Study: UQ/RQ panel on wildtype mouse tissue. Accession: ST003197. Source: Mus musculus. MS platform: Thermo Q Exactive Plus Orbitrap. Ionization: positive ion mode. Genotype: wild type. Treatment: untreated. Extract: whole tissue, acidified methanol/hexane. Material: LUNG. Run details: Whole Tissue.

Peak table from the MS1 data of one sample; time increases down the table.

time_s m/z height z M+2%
320 916.789 5.4e4 - -
320 757.572 5.2e4 - -
320 995.673 4.1e4 - -
320 860.729 4.1e4 - -
320 753.506 3.9e4 - -
320 766.521 3.9e4 - -
320 703.510 3.7e4 1 88
320 667.399 3.4e4 - -
320 833.417 3.4e4 - -
320 640.341 3.2e4 - -
320 658.520 3.0e4 - -
320 956.737 2.8e4 - -
320 658.652 2.8e4 - -
320 815.535 2.7e4 - -
320 855.757 2.7e4 - -
320 771.604 2.6e4 - -
320 828.611 2.6e4 - -
320 646.462 2.5e4 - -
321 666.699 3.3e4 - -
321 948.716 2.7e4 - -
322 795.532 2.9e4 - -
322 926.689 6.3e4 - -
322 600.612 5.9e4 - -
322 924.751 5.4e4 - -
322 679.454 5.1e4 - -
322 787.593 4.6e4 1 -
322 836.734 3.4e4 - -
322 600.472 3.2e4 - -
322 646.453 2.8e4 - -
322 618.416 2.6e4 - -
322 659.513 2.6e4 - -
323 855.626 5.6e4 1 -
323 785.576 5.2e4 - -
323 837.581 4.9e4 - -
323 755.565 4.6e4 - -
323 769.605 3.0e4 - -
323 633.429 2.7e4 - -
323 674.496 2.5e4 - -
323 787.461 2.5e4 - -
323 763.504 2.4e4 - -
323 969.790 5.7e4 - -
323 743.550 4.3e4 - -
323 903.589 3.5e4 - -
324 753.582 6.8e4 - -
324 973.735 5.7e4 - -
324 974.726 3.9e4 1 -
325 889.774 4.5e4 - -
325 742.551 2.8e4 - -
325 699.602 6.9e4 1 -
325 721.594 6.2e4 1 -
325 784.586 4.0e4 - -
326 818.451 6.7e4 - -
326 737.567 4.1e4 - -
326 745.540 3.8e4 - -
326 981.669 2.6e4 - -
326 694.463 2.3e4 - -
326 689.495 2.3e4 - -
327 902.689 6.3e4 - -
327 924.645 4.3e4 - -
327 849.592 3.1e4 1 -
327 804.600 2.8e4 - -
327 606.625 2.6e4 1 -
327 901.686 5.5e4 - -
327 735.585 5.0e4 - -
327 837.571 4.9e4 - -
327 902.678 4.7e4 - -
327 677.466 4.3e4 - -
327 833.556 4.2e4 - -
327 675.507 4.1e4 - -
327 827.599 3.9e4 - -
327 954.720 3.4e4 - -
327 809.544 3.3e4 - -
327 853.589 3.0e4 - -
327 825.575 3.0e4 - -
327 661.449 2.9e4 - -
327 640.356 2.6e4 - -
327 772.528 2.5e4 - -
327 860.712 2.3e4 - -
328 946.741 6.2e4 - -
328 773.555 5.8e4 - -
328 977.708 5.4e4 - -
328 864.613 5.4e4 - -
328 961.715 5.2e4 1 73
328 855.639 5.1e4 1 -
328 743.416 5.1e4 - -
328 969.708 5.0e4 - -
328 671.468 5.0e4 - -
328 793.548 5.0e4 - -
328 756.554 4.8e4 - -
328 959.706 4.7e4 - -
328 845.634 4.6e4 - -
328 995.682 4.6e4 - -
328 786.594 4.4e4 - -
328 707.475 4.3e4 - -
328 829.612 4.2e4 - -
328 788.620 4.2e4 - -
328 851.569 4.1e4 - -
328 862.613 3.9e4 - -
328 797.545 3.9e4 - -
328 789.531 3.7e4 - -
328 657.512 3.7e4 - -
328 800.570 3.5e4 - -
328 746.548 3.4e4 - -
328 648.472 3.4e4 - -
328 973.752 3.3e4 - -
328 777.577 3.3e4 - -
328 818.615 3.2e4 - -
328 796.673 3.1e4 - -
328 830.635 3.1e4 - -
328 873.674 3.0e4 - -
328 807.532 3.0e4 - -
328 711.419 3.0e4 - -
328 844.707 2.9e4 - -
328 979.708 2.8e4 - -
328 769.613 2.8e4 - -
328 878.770 2.8e4 - -
328 956.729 2.8e4 - -
328 763.509 2.6e4 - -
328 875.638 2.5e4 - -
328 996.667 2.4e4 - -
328 686.201 2.4e4 3 -
328 806.561 2.3e4 - -
328 700.405 2.3e4 - -
330 782.589 2.7e4 - -
331 866.701 4.1e4 - -
331 721.478 2.9e4 - -
332 796.659 5.9e4 1 -
332 833.567 5.0e4 - -
332 830.640 2.8e4 - -
332 812.651 5.9e4 1 -
333 709.504 6.7e4 - -
333 837.627 6.1e4 - -
333 892.675 5.6e4 - -
333 834.593 5.4e4 - -
333 784.595 3.2e4 - -
333 639.352 6.3e4 - -
333 811.609 5.6e4 - -
333 838.641 4.5e4 - -
333 859.674 3.9e4 - -
333 723.473 3.2e4 - -
333 957.689 2.9e4 1 -
334 975.741 5.7e4 1 -
334 785.598 5.5e4 1 -
334 906.652 4.6e4 - -
334 993.691 4.5e4 1 -
334 848.659 2.8e4 - -
334 659.529 2.4e4 - -
335 873.701 6.6e4 - -
335 970.795 6.5e4 1 -
335 843.702 5.2e4 - -
335 977.719 3.0e4 - -
335 721.488 2.5e4 - -
335 830.629 2.5e4 1 91
335 633.427 2.5e4 - -
336 653.665 5.2e4 1 -
336 753.496 3.3e4 - -
336 658.510 2.9e4 - -
336 963.727 2.8e4 - -
336 924.791 6.5e4 - -
336 653.663 5.8e4 1 -
336 966.696 5.3e4 - -
336 664.652 5.2e4 1 22
336 810.584 4.5e4 - -
336 892.800 4.3e4 - -
336 950.684 4.2e4 - -
336 813.624 3.9e4 - -
336 675.497 3.6e4 1 -
336 702.523 2.6e4 - -
337 946.779 5.9e4 - -
337 855.642 5.7e4 - -
337 952.703 5.4e4 - -
337 864.613 5.2e4 - -
337 673.487 4.8e4 - -
337 829.627 3.4e4 - -
337 877.578 3.1e4 - -
337 853.582 3.0e4 - -
337 789.523 2.6e4 - -
338 646.638 4.9e4 - -
338 929.703 5.0e4 - -
338 971.757 2.6e4 - -
338 768.604 2.4e4 - -
339 862.762 2.8e4 - -
339 691.481 2.5e4 - -
339 688.389 2.4e4 - -
339 738.493 2.4e4 - -
339 705.496 2.4e4 - -
339 659.513 2.3e4 - -
339 679.452 4.1e4 - -
339 661.454 2.9e4 - -
339 765.510 2.7e4 - -
339 688.525 2.5e4 - -
339 769.605 2.5e4 - -
339 700.402 2.3e4 - -
340 916.813 3.9e4 - -
340 918.822 3.7e4 - -
341 723.488 2.8e4 - -
341 924.622 2.6e4 - -
341 622.435 2.3e4 - -
341 864.788 5.6e4 - -
342 616.593 4.9e4 - -
342 753.484 3.7e4 - -
342 688.521 3.4e4 - -
342 702.534 3.0e4 - -
342 737.472 2.9e4 - -
342 809.547 2.8e4 - -
342 627.606 2.6e4 - -
342 790.551 2.5e4 - -
342 719.486 2.4e4 - -
342 812.649 2.4e4 - -
342 978.710 2.3e4 - -
343 944.693 5.0e4 - -
343 849.572 2.4e4 - -
344 859.529 2.4e4 - -
344 659.531 2.3e4 - -
344 809.531 2.7e4 - -
345 639.352 5.1e4 - -
345 994.726 2.6e4 - -
345 681.494 2.6e4 - -
345 853.585 2.5e4 - -
345 973.772 2.5e4 - -
346 993.709 5.6e4 - -
346 970.720 5.5e4 - -
346 866.703 5.2e4 - -
346 707.471 4.3e4 - -
346 888.734 4.2e4 - -
346 957.695 4.0e4 - -
346 753.493 3.7e4 - -
346 977.724 3.5e4 - -
346 983.678 3.2e4 - -
346 674.492 2.9e4 - -
346 702.522 2.8e4 - -
346 848.629 2.7e4 - -
346 789.514 2.7e4 - -
346 771.605 2.4e4 - -
346 636.666 4.6e4 1 -
347 970.712 4.1e4 - -
348 845.624 4.5e4 - -
348 619.434 5.7e4 - -
348 784.595 3.1e4 - -
349 859.674 4.3e4 - -
349 957.707 4.1e4 - -
349 825.575 3.0e4 - -
349 972.763 2.6e4 - -
349 627.598 2.6e4 - -
349 719.472 2.4e4 - -
349 874.666 2.3e4 - -
349 975.691 2.3e4 - -
349 965.704 2.9e4 - -
350 956.721 2.8e4 - -
350 705.510 2.4e4 - -
351 959.692 4.3e4 - -
351 904.751 2.9e4 - -
351 795.534 2.8e4 - -
351 688.385 2.7e4 - -
351 807.525 2.4e4 - -
351 771.618 2.3e4 - -
352 796.537 4.2e4 - -
352 678.679 3.8e4 1 22
352 751.494 3.5e4 - -
352 649.432 6.7e4 - -
352 899.753 5.6e4 - -
352 660.669 5.3e4 1 -
352 959.703 4.6e4 1 -
352 879.748 3.5e4 - -
352 880.752 3.3e4 - -
352 600.493 2.7e4 - -
352 662.447 2.7e4 - -
352 688.516 2.6e4 - -
353 823.692 5.7e4 - -
353 733.558 3.6e4 - -
353 977.695 3.0e4 - -
353 851.731 2.6e4 - -
353 745.515 2.6e4 - -
354 906.648 5.4e4 - -
354 952.691 5.0e4 - -
354 856.654 5.0e4 - -
354 679.455 4.7e4 - -
354 993.684 4.0e4 - -
354 623.377 4.0e4 - -
354 798.675 4.0e4 - -
354 797.649 3.8e4 - -
354 862.633 3.5e4 - -
354 661.442 3.4e4 - -
354 818.725 3.4e4 1 28
354 667.402 3.3e4 - -
354 753.484 3.2e4 - -
354 702.538 3.1e4 - -
354 830.633 3.1e4 1 -
354 809.541 2.9e4 - -
354 705.499 2.8e4 - -
354 609.354 2.5e4 - -
354 953.720 5.2e4 - -
354 745.529 2.6e4 - -
354 812.642 2.4e4 - -
355 877.739 6.5e4 1 -
355 818.592 2.9e4 - -
355 821.590 2.5e4 - -
355 873.752 2.3e4 - -
356 803.610 4.5e4 - -
356 853.724 4.1e4 - -
356 900.663 3.4e4 - -
356 723.472 3.4e4 - -
356 784.582 3.3e4 - -
356 659.532 2.5e4 - -
357 855.640 5.7e4 - -
357 673.489 5.3e4 - -
357 926.696 5.3e4 - -
357 842.694 5.2e4 - -
357 787.596 4.9e4 - -
357 788.611 4.2e4 - -
357 756.559 4.1e4 - -
357 675.486 4.0e4 - -
357 743.418 3.9e4 - -
357 605.615 3.7e4 - -
357 843.685 3.5e4 - -
357 846.622 3.5e4 - -
357 771.626 3.4e4 1 -
357 755.565 3.2e4 - -
357 815.643 3.1e4 1 -
357 688.393 2.7e4 - -
357 640.356 2.6e4 - -
357 703.512 2.4e4 - -
357 923.625 6.6e4 - -
357 837.574 5.2e4 - -
357 679.447 5.1e4 - -
357 677.471 5.1e4 - -
357 952.678 5.0e4 - -
357 793.550 5.0e4 - -
357 950.657 4.9e4 - -
357 942.718 4.8e4 - -
357 773.555 4.5e4 - -
357 995.688 4.2e4 - -
357 847.629 4.2e4 - -
357 723.483 3.3e4 - -
357 962.716 3.3e4 - -
357 851.554 3.0e4 - -
357 763.506 2.8e4 1 -
357 877.582 2.6e4 1 -
357 702.398 2.4e4 - -
357 809.527 2.4e4 - -
357 606.413 2.3e4 - -
357 806.574 2.3e4 - -
359 827.590 3.5e4 - -
359 955.733 5.4e4 - -
359 890.639 3.3e4 - -
359 624.580 2.5e4 - -
359 767.488 2.4e4 - -
359 973.747 2.4e4 - -
359 985.696 2.4e4 - -
360 948.819 6.7e4 - -
360 930.708 5.0e4 - -
360 845.619 3.8e4 - -
360 810.572 3.4e4 - -
360 749.531 2.9e4 - -
360 677.476 4.4e4 - -
360 743.435 4.0e4 - -
360 808.680 3.7e4 - -
360 705.505 2.8e4 - -
360 737.473 2.8e4 - -
360 666.456 2.8e4 - -
360 702.537 2.6e4 - -
360 704.511 2.4e4 - -
360 714.577 2.4e4 - -
361 616.591 4.8e4 - -
361 797.544 3.4e4 - -
361 783.579 3.3e4 - -
361 807.537 2.7e4 - -
361 853.589 2.6e4 - -
362 888.744 3.1e4 - -
363 679.459 4.4e4 - -
363 782.580 2.7e4 - -
363 877.561 2.4e4 - -
363 700.409 2.4e4 - -
363 746.566 2.3e4 - -
364 995.722 5.3e4 - -
364 616.623 4.8e4 - -
364 635.416 4.7e4 - -
364 968.645 3.9e4 - -
364 743.419 3.9e4 - -
364 640.345 2.7e4 - -
364 765.516 2.7e4 - -
364 809.537 2.6e4 - -
364 787.460 2.5e4 - -
364 890.651 2.4e4 - -
365 748.525 3.6e4 - -
365 627.599 3.0e4 - -
365 851.571 2.9e4 - -
365 815.535 2.6e4 - -
365 661.442 2.5e4 - -
365 906.678 4.7e4 - -
365 960.714 2.5e4 - -
365 609.361 2.4e4 - -
366 863.600 5.5e4 - -
366 880.736 3.3e4 - -
366 784.596 3.3e4 - -
366 703.506 2.5e4 - -
366 854.697 2.4e4 - -
366 804.604 2.3e4 - -
366 666.443 2.3e4 - -
366 609.352 2.3e4 - -
